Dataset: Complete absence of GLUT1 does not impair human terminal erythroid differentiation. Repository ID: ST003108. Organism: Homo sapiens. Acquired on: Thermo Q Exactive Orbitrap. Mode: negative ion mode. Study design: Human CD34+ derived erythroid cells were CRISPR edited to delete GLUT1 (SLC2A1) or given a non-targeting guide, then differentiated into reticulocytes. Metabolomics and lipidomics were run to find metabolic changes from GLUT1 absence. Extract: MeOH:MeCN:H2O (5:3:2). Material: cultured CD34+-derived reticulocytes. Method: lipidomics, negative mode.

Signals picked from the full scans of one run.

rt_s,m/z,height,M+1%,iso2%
261,454.1723,2.4e4,-,-
261,387.1668,2.3e4,-,-
261,269.1762,2.1e4,-,-
261,325.1661,1.4e4,-,-
261,339.2907,2.6e4,-,-
261,503.2012,2.6e4,-,-
261,301.1661,2.6e4,-,-
261,277.1447,2.4e4,-,-
261,366.2213,2.4e4,-,-
261,373.3146,2.0e4,-,-
261,229.0716,1.5e4,-,-
261,172.0971,1.3e4,-,-
261,412.1617,1.0e5,-,-
261,453.2050,7.9e4,-,-
261,200.9042,6.7e4,-,-
261,158.0142,3.6e4,-,-
261,345.1559,3.4e4,-,-
261,650.1400,3.2e4,-,-
261,315.1814,2.9e4,-,-
261,373.0938,2.8e4,-,-
261,369.1923,1.8e4,-,-
261,298.2470,1.8e4,-,-
261,561.1538,1.8e4,-,-
261,213.9634,1.7e4,-,-
261,399.2028,1.6e4,-,-
261,197.9296,1.5e4,-,-
262,477.2137,6.6e4,-,-
262,393.1477,2.4e4,-,-
262,614.3588,2.3e4,-,-
262,285.2710,2.3e4,-,-
262,152.9356,1.8e4,-,-
262,333.1559,1.8e4,-,-
262,649.0102,1.7e4,-,-
263,315.1452,3.7e4,-,-
263,259.1552,2.5e4,-,-
263,141.0910,1.8e4,-,-
263,215.1649,2.3e4,-,-
263,287.1504,2.2e4,-,-
263,385.1873,2.2e4,-,-
263,269.1033,1.8e4,-,-
263,207.0697,1.6e4,-,-
263,811.5340,1.6e4,-,-
263,465.4316,1.4e4,-,-
263,170.9104,1.8e4,-,-
263,429.2493,1.7e4,-,-
263,317.1970,1.6e4,-,-
263,139.0753,1.4e4,-,-
263,209.1543,1.3e4,-,-
264,241.0564,1.7e4,-,-
264,744.1405,1.7e4,-,-
264,239.2016,1.4e4,-,-
264,297.1533,5.7e4,-,-
264,414.1587,3.8e4,-,-
264,217.1078,3.1e4,-,-
264,213.1128,2.6e4,-,-
264,270.2157,1.9e4,-,-
264,773.6348,1.9e4,-,-
264,359.2081,1.6e4,-,-
264,302.1480,1.6e4,-,-
265,231.1236,2.0e4,-,-
265,169.0498,1.6e4,-,-
265,403.1979,2.5e4,-,-
265,431.1934,1.8e4,-,-
266,206.9741,7.1e4,-,-
266,331.1765,2.7e4,-,-
266,193.0863,1.7e4,-,-
266,220.9203,1.6e4,-,-
266,306.1352,1.6e4,-,-
266,299.0445,1.6e4,-,-
266,401.1821,2.1e4,-,-
267,438.1772,5.3e4,-,-
267,317.1245,2.2e4,-,-
267,225.1493,2.0e4,-,-
267,199.8493,1.9e4,-,-
267,455.2029,3.0e4,-,-
268,139.0060,1.3e5,-,-
268,373.1873,3.4e4,-,-
268,145.8644,3.4e4,-,-
268,299.1866,3.0e4,-,-
268,285.1710,2.0e4,-,-
268,179.0704,1.7e4,-,-
268,291.1605,1.7e4,-,-
268,383.3173,1.6e4,-,-
268,265.1482,1.1e5,-,-
268,453.1690,8.1e4,-,-
268,359.1716,3.1e4,-,-
268,393.9447,2.2e4,-,-
268,209.9588,2.2e4,-,-
268,299.2230,1.8e4,-,-
268,251.1289,1.7e4,-,-
268,381.3742,1.6e4,-,-
268,325.1846,1.5e5,-,-
268,502.2091,2.8e4,-,-
268,311.2231,1.8e4,-,-
268,254.0422,1.8e4,-,-
268,170.1178,1.4e4,-,-
268,168.1022,1.4e4,-,-
269,375.1816,7.9e4,-,-
269,357.1923,3.6e4,-,-
269,162.9390,3.5e4,-,-
